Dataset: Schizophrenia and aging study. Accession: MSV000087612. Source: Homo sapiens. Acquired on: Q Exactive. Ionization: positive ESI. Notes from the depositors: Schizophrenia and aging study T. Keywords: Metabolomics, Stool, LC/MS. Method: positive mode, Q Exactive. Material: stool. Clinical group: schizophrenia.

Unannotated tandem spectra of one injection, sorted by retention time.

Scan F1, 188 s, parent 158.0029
55.935[216]
72.081[58]
72.937[93]
78.997[163]
88.968[89]
90.948[73]
90.977[280]
97.008[409]
97.065[48]
106.992[856]
107.950[79]
113.964[333]
125.003[999]
128.951[392]
131.975[160]
135.946[189]
146.961[140]
153.956[51]

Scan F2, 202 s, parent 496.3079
63.989[27]
90.916[28]
91.888[42]
101.136[31]
104.107[40]
132.844[34]
133.052[31]
138.936[29]
140.004[31]
159.871[29]
184.073[278]
242.014[31]
255.829[30]
274.033[36]
292.897[36]
392.446[33]
398.341[999]
399.345[223]

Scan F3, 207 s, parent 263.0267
68.881[52]
76.996[50]
80.948[115]
119.049[123]
128.954[326]
165.938[53]
193.215[48]
195.040[999]
196.043[172]
211.028[86]
218.188[51]
230.289[59]

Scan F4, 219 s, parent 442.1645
171.050[137]
178.078[54]
180.081[108]
190.066[96]
192.081[191]
193.085[74]
206.084[106]
207.092[999]
208.095[386]
235.098[178]
258.102[55]
339.160[85]
340.164[83]
362.123[55]
377.133[125]
378.138[77]
405.141[53]
406.144[63]

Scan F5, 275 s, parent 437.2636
59.066[34]
66.889[36]
90.977[125]
99.044[44]
133.086[59]
133.102[42]
172.796[38]
183.175[41]
193.873[40]
207.092[132]
216.077[43]
235.098[87]
239.148[46]
246.307[40]
249.113[64]
351.758[43]
418.731[54]
437.264[999]

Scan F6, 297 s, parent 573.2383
50.945[52]
59.935[60]
68.954[57]
86.008[59]
114.945[61]
183.921[67]
190.159[67]
214.993[71]
268.739[62]
437.264[999]
438.267[293]
467.170[75]
472.189[75]
484.238[82]
505.249[190]

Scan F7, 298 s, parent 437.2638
53.971[48]
59.941[48]
67.944[65]
90.977[75]
132.069[65]
156.194[73]
172.169[73]
210.186[183]
218.943[68]
245.875[69]
437.263[999]

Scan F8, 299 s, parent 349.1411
57.070[77]
62.007[60]
82.945[76]
90.977[142]
97.065[68]
134.004[67]
180.137[59]
219.118[61]
318.852[65]
329.769[59]
338.084[60]
349.141[999]

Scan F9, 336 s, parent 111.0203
55.055[33]
56.965[31]
60.045[22]
70.065[66]
72.937[27]
77.999[118]
83.060[21]
87.004[999]
88.004[808]
89.002[402]
96.009[95]
97.010[316]
98.007[154]
100.024[20]
105.003[27]

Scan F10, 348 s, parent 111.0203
56.965[39]
58.066[24]
60.045[33]
70.065[39]
72.937[39]
77.999[117]
78.999[21]
87.004[999]
88.004[865]
89.002[428]
90.948[20]
91.887[28]
91.890[53]
96.009[66]
97.010[333]
98.007[199]
100.024[21]
105.003[25]

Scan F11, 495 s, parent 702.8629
90.977[536]
158.964[549]
226.951[999]
227.955[34]
294.939[33]
362.926[127]

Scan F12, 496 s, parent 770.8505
90.977[430]
158.964[469]
226.951[999]
227.955[40]
294.939[26]
362.926[89]

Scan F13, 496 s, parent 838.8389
63.080[28]
65.052[30]
78.069[37]
90.977[456]
158.964[598]
164.951[36]
226.899[35]
226.951[999]
362.927[157]
386.719[35]
430.913[96]
463.961[39]
480.363[36]
601.435[38]
640.706[42]
684.002[38]
746.562[44]
